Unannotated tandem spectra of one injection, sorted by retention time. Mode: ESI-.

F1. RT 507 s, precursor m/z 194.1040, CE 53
1) 75.477: 27
2) 76.564: 33
3) 79.163: 29
4) 80.464: 37
5) 91.972: 100
6) 91.978: 68
7) 179.749: 36

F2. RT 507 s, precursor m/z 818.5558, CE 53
1) 78.959: 100
2) 91.973: 8
3) 195.140: 10
4) 255.232: 45
5) 277.218: 22
6) 295.227: 19
7) 473.976: 5
8) 528.642: 6
9) 758.532: 42
10) 818.557: 100

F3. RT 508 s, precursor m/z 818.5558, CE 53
1) 61.988: 29
2) 78.959: 100
3) 91.977: 26
4) 255.233: 27
5) 256.236: 21
6) 277.218: 17
7) 278.221: 11
8) 295.229: 9
9) 296.235: 9
10) 759.537: 49

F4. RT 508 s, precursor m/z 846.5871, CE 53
1) 78.959: 83
2) 89.025: 22
3) 91.972: 15
4) 91.978: 9
5) 94.070: 8
6) 171.104: 9
7) 277.217: 16
8) 283.264: 35
9) 786.557: 26
10) 846.587: 100

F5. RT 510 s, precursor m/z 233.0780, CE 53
1) 59.405: 54
2) 80.909: 78
3) 91.974: 100
4) 127.260: 79
5) 143.047: 98

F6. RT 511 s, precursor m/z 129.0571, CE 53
1) 50.477: 44
2) 59.545: 44
3) 60.583: 38
4) 63.100: 35
5) 63.401: 46
6) 74.040: 51
7) 91.302: 45
8) 91.972: 100
9) 91.978: 87

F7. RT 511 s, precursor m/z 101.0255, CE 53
1) 72.707: 85
2) 84.239: 78
3) 91.973: 100

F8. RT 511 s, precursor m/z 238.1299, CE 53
1) 89.025: 100
2) 91.972: 90
3) 130.873: 27
4) 206.227: 40
5) 208.085: 27

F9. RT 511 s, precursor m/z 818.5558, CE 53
1) 78.959: 100
2) 89.986: 15
3) 90.991: 20
4) 91.977: 58
5) 171.103: 15
6) 232.214: 15
7) 255.233: 30
8) 258.719: 16
9) 593.956: 16
10) 760.544: 50

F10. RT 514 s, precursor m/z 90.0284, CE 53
1) 61.009: 4
2) 67.004: 3
3) 84.994: 4
4) 90.028: 100

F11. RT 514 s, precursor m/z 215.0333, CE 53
1) 56.186: 66
2) 84.196: 100
3) 85.003: 75
4) 98.192: 76
5) 123.803: 87

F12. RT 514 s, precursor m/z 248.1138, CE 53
1) 59.917: 53
2) 62.934: 53
3) 91.974: 100
4) 174.913: 59
5) 182.175: 61
6) 224.041: 60

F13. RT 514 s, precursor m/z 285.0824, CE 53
1) 58.424: 61
2) 64.593: 71
3) 78.059: 69
4) 81.135: 74
5) 129.006: 72
6) 241.302: 84
7) 267.431: 100

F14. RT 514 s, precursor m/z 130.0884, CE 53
1) 120.835: 5
2) 130.089: 100

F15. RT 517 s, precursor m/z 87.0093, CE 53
1) 87.009: 100

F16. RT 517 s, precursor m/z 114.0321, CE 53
1) 59.025: 10
2) 68.916: 1
3) 71.025: 25
4) 78.894: 1
5) 78.924: 1
6) 114.032: 100

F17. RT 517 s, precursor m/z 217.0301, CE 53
1) 68.651: 79
2) 82.511: 97
3) 90.384: 94
4) 97.619: 100

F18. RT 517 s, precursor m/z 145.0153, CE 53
1) 50.963: 36
2) 56.687: 51
3) 66.921: 41
4) 69.477: 47
5) 95.227: 45
6) 101.026: 100
7) 112.426: 48

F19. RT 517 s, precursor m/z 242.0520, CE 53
1) 56.015: 33
2) 61.988: 100
3) 84.001: 34
4) 161.987: 35

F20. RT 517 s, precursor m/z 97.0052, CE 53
1) 50.973: 1
2) 56.085: 1
3) 97.005: 100

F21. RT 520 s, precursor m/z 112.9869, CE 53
1) 57.034: 9
2) 68.996: 100
3) 85.030: 22
4) 108.958: 5

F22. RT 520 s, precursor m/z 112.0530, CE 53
1) 65.042: 2
2) 65.346: 2
3) 76.014: 2
4) 112.053: 100

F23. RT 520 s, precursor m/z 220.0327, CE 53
1) 53.868: 16
2) 60.295: 18
3) 61.988: 100
4) 63.850: 20
5) 71.679: 19
6) 91.975: 32
7) 94.470: 21
8) 147.863: 19
9) 157.736: 21

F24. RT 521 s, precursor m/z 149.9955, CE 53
1) 50.656: 87
2) 53.029: 69
3) 62.805: 73
4) 76.280: 93
5) 106.691: 100
6) 107.399: 90
7) 107.522: 90
8) 137.350: 100
9) 149.996: 99

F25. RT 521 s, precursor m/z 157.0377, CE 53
1) 59.025: 46
2) 97.005: 78
3) 99.010: 90
4) 116.036: 100
5) 128.061: 55

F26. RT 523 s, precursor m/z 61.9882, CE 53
1) 61.988: 100

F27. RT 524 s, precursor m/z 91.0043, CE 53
1) 55.157: 98
2) 56.983: 75
3) 77.367: 100
4) 79.752: 81
5) 80.782: 73
6) 81.760: 75
7) 83.631: 80

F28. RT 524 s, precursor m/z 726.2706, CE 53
1) 91.896: 50
2) 272.090: 100
3) 348.817: 56
4) 557.326: 67

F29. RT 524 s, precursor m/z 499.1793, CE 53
1) 91.973: 61
2) 239.272: 55
3) 240.152: 49
4) 272.089: 100
5) 310.382: 51
6) 397.857: 47

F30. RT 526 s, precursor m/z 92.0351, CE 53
1) 62.672: 8
2) 88.386: 7
3) 90.262: 9
4) 92.035: 100

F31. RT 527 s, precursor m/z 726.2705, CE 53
1) 55.171: 72
2) 57.517: 78
3) 73.253: 80
4) 84.175: 77
5) 91.974: 100
6) 99.198: 80
7) 110.345: 99
8) 233.044: 92
9) 374.150: 85

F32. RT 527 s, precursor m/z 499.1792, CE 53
1) 79.009: 32
2) 91.974: 100
3) 93.075: 39
4) 93.910: 34
5) 138.851: 40

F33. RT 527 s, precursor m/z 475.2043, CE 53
1) 60.583: 73
2) 68.379: 79
3) 84.916: 89
4) 125.843: 93
5) 132.235: 94
6) 136.764: 100
7) 146.229: 80
8) 313.461: 95
9) 324.594: 92
10) 461.023: 90

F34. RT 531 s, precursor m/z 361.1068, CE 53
1) 130.089: 69
2) 186.023: 91
3) 192.952: 43
4) 256.091: 45
5) 275.793: 44
6) 361.106: 100

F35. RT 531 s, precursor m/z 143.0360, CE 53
1) 55.936: 81
2) 60.971: 100
3) 66.937: 77
4) 80.956: 81
5) 123.134: 89

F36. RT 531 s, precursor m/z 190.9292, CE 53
1) 73.040: 89
2) 85.065: 89
3) 91.976: 96
4) 118.949: 100
5) 159.002: 84

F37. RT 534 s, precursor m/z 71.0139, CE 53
1) 61.387: 23
2) 71.014: 100

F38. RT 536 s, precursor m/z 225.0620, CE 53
1) 59.006: 7
2) 79.958: 100
3) 80.957: 13
4) 124.009: 47
5) 125.012: 25

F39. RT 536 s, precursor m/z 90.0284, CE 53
1) 73.233: 4
2) 74.826: 4
3) 76.043: 4
4) 90.028: 100

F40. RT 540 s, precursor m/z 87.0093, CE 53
1) 54.034: 17
2) 87.010: 100

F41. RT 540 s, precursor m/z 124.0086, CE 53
1) 79.958: 100
2) 124.009: 52

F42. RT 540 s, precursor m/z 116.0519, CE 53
1) 54.128: 2
2) 55.367: 2
3) 58.416: 2
4) 81.404: 2
5) 82.158: 2
6) 85.159: 2
7) 105.671: 2
8) 107.941: 2
9) 110.393: 2
10) 116.052: 100

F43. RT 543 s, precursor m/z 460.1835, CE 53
1) 50.931: 37
2) 53.074: 36
3) 62.027: 43
4) 91.972: 100
5) 91.978: 74
6) 303.090: 52

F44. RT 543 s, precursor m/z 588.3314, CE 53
1) 59.014: 8
2) 78.959: 94
3) 91.975: 5
4) 152.997: 4
5) 168.043: 3
6) 224.071: 2
7) 303.233: 5
8) 304.236: 8
9) 528.310: 6
10) 529.313: 100

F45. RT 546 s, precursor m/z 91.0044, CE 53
1) 54.488: 72
2) 67.882: 80
3) 75.830: 91
4) 78.084: 100
5) 79.542: 79
6) 84.164: 88

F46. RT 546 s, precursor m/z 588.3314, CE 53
1) 59.014: 4
2) 78.959: 100
3) 80.964: 5
4) 91.971: 3
5) 91.976: 6
6) 305.249: 16
7) 489.707: 3
8) 528.308: 3
9) 529.314: 4
10) 530.321: 60

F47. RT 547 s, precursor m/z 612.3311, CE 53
1) 78.959: 100
2) 91.978: 10
3) 283.268: 5
4) 372.163: 5
5) 454.908: 5
6) 554.325: 54

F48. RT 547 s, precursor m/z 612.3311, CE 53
1) 78.959: 100
2) 89.025: 21
3) 91.971: 13
4) 91.977: 17
5) 192.776: 9
6) 205.231: 7
7) 276.925: 7
8) 380.735: 7
9) 553.312: 51
10) 573.560: 8

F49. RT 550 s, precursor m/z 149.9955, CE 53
1) 64.800: 42
2) 64.995: 46
3) 81.864: 51
4) 87.156: 49
5) 90.334: 61
6) 102.607: 54
7) 106.006: 83
8) 107.163: 52
9) 138.374: 54
10) 149.996: 100

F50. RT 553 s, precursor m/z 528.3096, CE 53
1) 78.959: 100
2) 91.972: 25
3) 91.978: 26
4) 100.044: 11
5) 125.168: 13
6) 253.217: 28
7) 284.991: 13
8) 478.293: 19
9) 528.308: 75

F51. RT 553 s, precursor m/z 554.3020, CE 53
1) 56.037: 2
2) 78.959: 100
3) 152.997: 4
4) 168.044: 4
5) 224.070: 5
6) 269.249: 40
7) 279.233: 47
8) 494.326: 24
9) 504.310: 43
10) 554.299: 16

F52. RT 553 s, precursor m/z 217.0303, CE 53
1) 53.766: 26
2) 64.435: 39
3) 85.032: 26
4) 88.486: 29
5) 89.520: 29
6) 91.974: 100
7) 111.670: 34
8) 113.246: 30
9) 180.796: 32
10) 188.620: 37

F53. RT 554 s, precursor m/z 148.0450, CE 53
1) 56.953: 27
2) 66.931: 36
3) 67.078: 30
4) 91.975: 100
5) 93.052: 41
6) 99.941: 35
7) 148.045: 79

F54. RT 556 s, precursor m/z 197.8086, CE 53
1) 86.271: 3
2) 108.679: 3
3) 111.488: 3
4) 160.843: 35
5) 162.840: 100
6) 167.729: 3
7) 182.748: 3
8) 197.809: 44

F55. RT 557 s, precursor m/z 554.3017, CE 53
1) 78.959: 100
2) 91.972: 6
3) 91.977: 6
4) 155.005: 4
5) 160.051: 4
6) 168.044: 4
7) 278.000: 4
8) 279.233: 25
9) 280.236: 46
10) 505.314: 59

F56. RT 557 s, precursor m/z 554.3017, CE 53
1) 78.959: 100
2) 91.975: 5
3) 152.997: 4
4) 168.045: 6
5) 224.070: 5
6) 279.233: 48
7) 281.248: 34
8) 334.027: 2
9) 504.310: 32
10) 506.323: 24

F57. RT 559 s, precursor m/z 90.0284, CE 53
1) 59.210: 3
2) 60.993: 4
3) 61.048: 3
4) 66.429: 3
5) 90.029: 100

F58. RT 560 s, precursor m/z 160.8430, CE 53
1) 64.912: 1
2) 73.030: 1
3) 160.843: 100

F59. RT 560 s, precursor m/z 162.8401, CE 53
1) 57.004: 1
2) 71.062: 1
3) 88.119: 1
4) 91.972: 1
5) 91.977: 2
6) 162.840: 100

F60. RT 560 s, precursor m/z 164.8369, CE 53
1) 91.976: 3
2) 119.159: 3
3) 136.922: 2
4) 164.837: 100

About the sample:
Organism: Rattus norvegicus
MS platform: Thermo Q Exactive Orbitrap
Dose: 15 mg/kg/day
Material: serum
Time: 3 weeks treatment
Health: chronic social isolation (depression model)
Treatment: fluoxetine
This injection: group: Chronic social isolation
Dataset: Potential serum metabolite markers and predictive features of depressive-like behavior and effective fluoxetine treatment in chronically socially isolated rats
